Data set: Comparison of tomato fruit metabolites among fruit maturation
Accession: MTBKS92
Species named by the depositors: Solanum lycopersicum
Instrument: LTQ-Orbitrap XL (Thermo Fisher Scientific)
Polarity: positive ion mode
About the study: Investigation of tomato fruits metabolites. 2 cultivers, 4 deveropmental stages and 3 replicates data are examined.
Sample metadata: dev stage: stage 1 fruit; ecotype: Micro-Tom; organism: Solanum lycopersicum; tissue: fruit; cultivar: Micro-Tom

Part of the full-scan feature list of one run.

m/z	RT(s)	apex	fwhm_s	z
370.171	306	7.5e4	21	1
191.091	306	4.4e4	23	-
262.128	310	3.1e5	27	1
195.088	312	3.2e5	1328	-
469.145	312	2.6e5	16	1
204.123	312	5.9e4	188	-
135.102	314	8.4e4	18	-
614.229	314	8.0e4	16	1
160.133	316	4.2e4	19	-
348.147	320	4.6e4	25	-
421.134	324	5.0e4	17	1
334.222	324	3.9e4	133	-
436.342	326	4.9e4	191	-
410.202	327	7.0e4	15	-
332.134	331	1.9e5	21	1
360.132	331	8.7e4	20	1
346.222	333	4.2e4	195	-
198.636	334	3.9e4	33	-
158.081	336	2.1e5	21	1
312.130	336	1.3e5	21	1
186.076	338	1.9e5	21	-
248.186	338	7.2e4	38	-
292.175	338	4.8e4	28	-
115.075	339	7.2e4	42	-
312.165	341	3.4e5	21	1
176.107	341	5.4e4	15	-
133.086	343	1.4e5	21	-
295.139	343	9.1e4	22	-
538.213	344	5.1e4	14	1
187.097	346	6.6e4	199	-
201.112	346	4.0e4	85	-
348.129	348	4.7e4	23	-
384.115	350	8.3e4	14	-
198.637	352	4.3e4	30	-
362.217	352	4.3e4	182	-
247.118	352	4.2e4	22	-
283.165	353	4.2e4	14	-
246.170	355	6.1e4	26	-
370.171	357	1.5e5	27	-
156.654	357	8.9e4	13	2
266.186	357	6.1e4	19	-
217.107	357	5.0e4	28	-
288.180	357	4.8e4	29	-
165.167	359	1.2e5	12	2
298.176	359	6.0e4	17	-
466.192	360	8.7e4	24	1
329.327	360	6.0e4	16	-
235.184	360	4.5e4	27	-
142.098	360	4.2e4	16	-
235.176	360	4.0e4	13	-
206.094	365	4.1e4	5	-
327.234	365	3.9e4	8	-
607.265	366	1.8e5	170	-
205.092	370	1.8e5	16	-
641.270	370	5.2e4	56	-
198.630	370	4.1e4	13	-
608.275	370	4.1e4	16	-
188.075	371	8.1e4	20	-
205.101	372	2.5e5	17	1
188.066	372	1.5e5	16	-
188.074	372	1.2e5	20	-
499.229	372	7.8e4	13	1
198.633	372	5.5e4	9	-
205.081	372	4.7e4	15	-
189.739	372	4.0e4	55	-
205.094	373	2.2e5	11	-
159.092	373	1.1e5	17	-
513.208	373	4.4e4	17	-
146.060	375	2.9e5	17	1
625.276	375	1.0e5	435	-
237.087	375	8.8e4	21	-
305.022	375	7.2e4	22	-
775.213	375	5.9e4	12	1
304.014	375	4.8e4	21	-
130.065	375	4.4e4	17	-
206.094	376	1.4e5	17	-
144.081	376	7.9e4	16	-
132.081	376	7.3e4	15	-
289.049	376	6.3e4	22	-
198.637	376	5.4e4	22	-
118.065	376	4.2e4	16	-
250.131	378	9.7e4	20	-
463.106	378	6.6e4	16	-
188.064	378	5.8e4	7	-
188.079	378	5.6e4	17	-
188.067	379	9.3e4	14	1
205.113	379	6.4e4	14	-
609.266	379	5.8e4	23	1
185.165	382	1.6e5	14	1
204.159	386	1.5e5	18	-
608.267	386	6.1e4	59	-
614.229	390	6.8e4	11	-
163.039	390	4.1e4	11	-
198.639	394	4.0e4	8	-
148.141	398	1.8e5	8	-
132.004	398	4.4e4	241	-
329.327	399	4.1e5	15	1
267.170	399	5.6e4	19	-
157.156	401	1.1e5	15	-
402.223	401	4.9e4	15	1
326.145	403	1.8e5	23	-
218.102	403	8.1e4	18	-
293.150	404	1.8e5	17	1
252.171	411	8.7e4	17	-
444.207	411	6.8e4	13	1
222.160	411	4.1e4	14	-
631.198	413	1.6e5	29	1
362.217	414	4.9e4	55	-
277.093	414	4.4e4	17	-
469.145	416	6.3e4	35	1
506.187	416	4.3e4	17	-
448.218	416	3.9e4	25	-
248.186	418	2.3e5	17	1
222.065	419	5.0e4	27	-
384.188	419	4.5e4	17	-
443.122	419	4.1e4	22	-
834.407	419	4.1e4	28	1
422.211	419	3.9e4	25	-
450.233	421	6.6e4	28	-
424.206	421	5.3e4	26	-
290.196	423	5.8e4	57	-
244.126	423	4.1e4	27	-
243.123	428	2.7e5	32	-
387.165	428	1.3e5	27	1
458.087	428	7.9e4	27	-
809.344	428	7.4e4	11	1
429.134	428	6.5e4	27	1
136.062	428	5.2e4	14	-
147.080	428	4.2e4	23	-
459.095	430	1.2e5	25	1
189.091	430	9.2e4	25	-
427.157	430	5.8e4	25	-
437.249	430	4.0e4	19	-
265.155	431	1.2e5	17	-
198.646	431	4.0e4	12	-
565.276	433	2.5e5	10	1
144.075	436	5.3e4	15	-
523.265	436	4.2e4	10	-
318.155	437	1.7e5	18	1
424.218	437	1.3e5	21	1
209.117	437	6.1e4	29	-
551.384	437	5.2e4	17	-
407.191	437	4.9e4	26	-
405.238	437	3.9e4	20	-
162.104	438	4.3e4	13	-
198.644	438	3.8e4	36	-
467.275	441	5.5e4	17	-
234.134	441	5.4e4	13	-
198.642	441	5.0e4	9	-
483.234	441	4.9e4	14	-
449.265	441	4.8e4	17	-
193.097	441	4.8e4	20	-
308.137	441	4.4e4	15	-
370.171	441	4.4e4	19	-
479.275	441	4.1e4	21	-
145.078	441	4.0e4	13	-
340.160	444	1.8e5	17	-
144.086	444	6.0e4	14	-
252.171	445	4.4e4	15	-
421.233	445	3.9e4	17	-
578.292	449	1.2e5	29	-
236.176	449	5.4e4	11	-
255.183	449	4.5e4	15	-
444.207	454	3.6e5	15	1
466.192	455	5.0e4	16	1
325.113	455	4.6e4	15	-
304.139	455	3.8e4	13	-
292.212	456	1.2e5	14	1
406.207	459	1.3e5	16	1
179.070	459	4.7e4	24	-
139.039	464	1.2e5	17	-
318.118	464	1.0e5	17	1
360.111	464	5.4e4	16	-
301.092	466	7.8e4	18	-
401.114	469	1.9e5	17	1
182.985	469	1.6e5	520	-
198.645	469	4.4e4	16	-
818.914	470	1.2e5	539	-
247.118	474	6.7e4	13	-
260.149	474	5.0e4	32	-
288.181	474	4.6e4	54	-
343.102	474	4.1e4	19	-
198.646	474	3.9e4	14	-
469.145	475	3.1e5	13	1
648.225	475	6.1e4	12	1
199.181	475	5.2e4	145	-
338.145	475	5.1e4	13	-
419.155	475	4.3e4	16	1
230.175	477	7.4e4	17	-
251.139	477	6.4e4	15	-
508.185	479	7.6e4	25	1
234.134	480	4.4e4	20	-
517.155	482	1.5e5	13	1
396.186	482	5.4e4	16	-
217.155	484	2.1e5	13	1
165.055	484	7.7e4	20	-
344.134	486	2.1e5	17	1
295.129	486	9.9e4	15	1
480.208	490	5.4e4	15	-
235.175	490	4.8e4	22	-
392.155	492	9.2e4	17	1
198.647	492	4.0e4	13	-
323.160	494	4.1e5	15	1
346.150	494	1.4e5	15	1
265.128	494	1.2e5	12	-
423.205	494	6.0e4	29	-
444.236	494	4.6e4	15	2
282.155	496	3.9e5	15	1
180.087	496	1.9e5	22	-
292.212	496	1.8e5	27	-
262.165	496	8.0e4	52	-
295.085	496	7.4e4	29	-
318.155	496	5.2e4	15	-
396.014	496	4.5e4	17	-
428.213	496	4.4e4	28	-
181.050	498	1.2e5	15	-
243.123	498	1.1e5	43	-
343.102	498	9.8e4	15	1
362.145	498	5.4e4	17	-
427.055	498	5.3e4	17	-
436.342	498	4.5e4	105	1
163.039	498	4.2e4	15	-
360.129	498	3.8e4	17	-
314.280	499	1.4e5	13	1
201.008	501	2.3e5	475	1
231.170	501	4.0e4	13	-
384.150	503	4.7e4	18	-
177.167	505	1.2e5	12	2
254.186	510	1.1e5	14	-
418.171	510	4.1e4	19	-
176.160	511	3.8e5	14	2
531.318	511	3.8e5	12	1
351.312	511	2.4e5	14	1
167.646	511	2.2e5	14	2
386.202	511	1.9e5	16	1
203.223	511	9.4e4	14	-
204.159	511	8.4e4	12	-
257.649	511	6.9e4	10	-
113.964	511	4.6e4	243	-
366.212	513	2.4e5	12	1
159.133	513	5.5e4	14	-
235.185	513	4.1e4	60	-
503.146	515	1.2e5	19	1
285.097	517	5.3e4	16	-
370.171	517	4.9e4	14	-
312.165	517	4.2e4	18	-
424.218	519	2.2e5	18	1
466.155	519	1.5e5	13	1
346.222	519	5.0e4	161	-
209.117	519	4.6e4	23	-
153.127	519	4.4e4	15	-
103.095	521	6.7e4	513	-
392.191	521	4.9e4	29	-
244.118	522	4.2e4	25	-
198.649	522	4.1e4	44	-
325.113	524	8.5e4	20	-
222.065	526	4.3e4	15	-
429.134	526	4.1e4	17	-
406.171	528	2.4e5	17	1
189.091	528	7.6e4	15	-
854.365	528	7.3e4	11	1
459.095	528	6.2e4	17	-
427.157	528	5.3e4	17	-
826.371	528	5.2e4	11	1
458.087	528	5.2e4	17	-
362.145	530	1.5e5	17	1
271.118	530	1.0e5	13	-
147.080	530	4.4e4	15	-
256.154	530	4.0e4	17	-
532.250	532	2.9e5	15	1
325.149	532	1.4e5	15	1
121.122	533	3.8e5	268	-
342.176	533	3.2e5	15	1
163.097	533	8.9e4	13	-
389.181	533	4.9e4	24	-
407.191	535	6.2e4	41	-
422.166	535	4.2e4	15	-
326.181	537	1.5e5	13	1
314.280	537	7.4e4	13	1
460.265	537	7.2e4	15	1
179.070	537	6.3e4	17	-
147.102	537	5.4e4	13	-
309.154	537	4.0e4	15	-
475.192	537	3.8e4	17	-
341.123	539	5.6e4	15	-
247.133	539	5.6e4	13	-
498.118	539	4.9e4	13	-
490.265	539	4.8e4	13	1
274.201	541	1.0e5	18	1
499.126	541	5.2e4	13	-
467.189	541	4.2e4	13	-
906.433	541	4.2e4	9	1
163.075	543	1.3e5	15	-
360.165	543	1.1e5	16	1
446.111	546	1.2e5	17	1
147.044	546	8.7e4	7	-
370.171	550	3.9e5	15	1
424.218	550	2.1e5	16	1
177.112	550	3.9e4	15	-
353.144	551	1.1e5	13	1
245.138	551	8.3e4	25	1
159.102	551	5.2e4	18	-
293.137	552	4.4e4	11	-
436.181	552	4.3e4	11	-
327.222	552	4.3e4	12	-
147.044	554	2.1e5	7	1
288.144	554	5.0e4	15	-
309.097	554	4.9e4	14	-
349.089	554	4.8e4	12	-
165.055	555	1.7e5	15	-
298.212	555	1.6e5	11	1
619.250	555	1.5e5	11	1
235.185	555	4.7e4	13	-
381.026	555	4.3e4	12	-
585.292	556	1.4e5	9	1
380.019	556	6.4e4	12	-
294.147	558	5.5e4	14	-
755.287	559	5.6e4	11	1
806.271	559	4.2e4	11	1
493.155	560	9.1e4	13	1
360.129	560	4.3e4	14	-
312.264	562	4.1e4	13	-
531.171	563	7.5e4	12	1
325.113	565	1.8e5	14	1
448.194	568	2.2e5	13	1
398.202	568	6.6e4	14	-
382.207	568	3.9e4	14	-
276.181	570	2.5e5	14	1
258.170	570	6.8e4	14	-
362.145	570	5.2e4	24	-
438.233	572	4.2e5	14	1
442.101	572	1.4e5	22	1
792.292	572	9.0e4	11	1
352.160	574	1.7e5	16	1
664.292	574	1.4e5	14	1
293.161	574	6.4e4	14	-
517.155	576	1.8e5	14	1
153.127	576	1.1e5	21	-
173.081	576	5.6e4	18	-
171.138	578	6.7e4	13	-
325.092	578	5.4e4	18	-
351.201	578	5.3e4	19	-
413.141	579	2.3e5	14	1
181.050	581	1.2e5	12	-
163.662	581	8.9e4	13	-
257.186	581	8.6e4	32	1
281.099	581	4.6e4	12	-
172.175	583	1.5e5	13	2
436.218	583	7.0e4	36	1
343.102	583	6.5e4	13	-
343.343	583	6.5e4	15	1
360.129	583	4.2e4	15	-
568.260	584	3.0e5	16	1
302.123	584	1.9e5	13	1
285.097	586	1.4e5	13	1
274.165	586	8.6e4	84	-
379.136	586	4.9e4	11	-
177.055	587	2.7e5	16	1
475.192	587	1.2e5	16	1
266.152	587	6.7e4	11	-
248.128	587	5.1e4	14	-
265.147	589	5.0e4	13	-
193.050	589	4.8e4	16	-
265.165	589	4.5e4	9	-
265.145	589	4.5e4	8	-
265.162	589	4.0e4	11	-
430.228	590	1.7e5	11	1
265.160	590	6.9e4	13	-
433.170	590	3.9e4	18	-
323.160	592	8.4e4	14	-
508.202	592	4.9e4	14	-
450.197	592	4.2e4	20	-
398.202	594	2.7e5	21	1
392.191	594	2.1e5	34	1
166.086	595	2.4e5	61	-
374.145	595	2.3e5	14	1
180.087	595	2.2e5	54	-
195.065	595	2.1e5	14	1
198.097	595	1.9e5	41	-
376.160	595	1.6e5	14	1
230.139	595	1.2e5	38	1
280.995	595	4.0e4	42	-
319.151	597	3.2e5	14	1
600.286	597	1.5e5	15	1
147.031	599	5.7e4	242	-
197.081	601	5.8e4	23	-
368.156	601	5.1e4	11	-
307.092	601	3.8e4	18	-
404.191	601	3.8e4	13	-
165.055	606	2.7e5	14	1
327.107	606	2.3e5	16	1
344.134	606	1.6e5	16	1
147.044	606	4.5e4	13	-
230.175	606	4.2e4	15	-
109.373	606	4.2e4	7	-
258.170	608	2.3e5	13	1
408.223	608	1.2e5	13	1
391.196	608	9.7e4	11	1
179.070	608	8.4e4	18	-
193.122	608	7.4e4	13	-
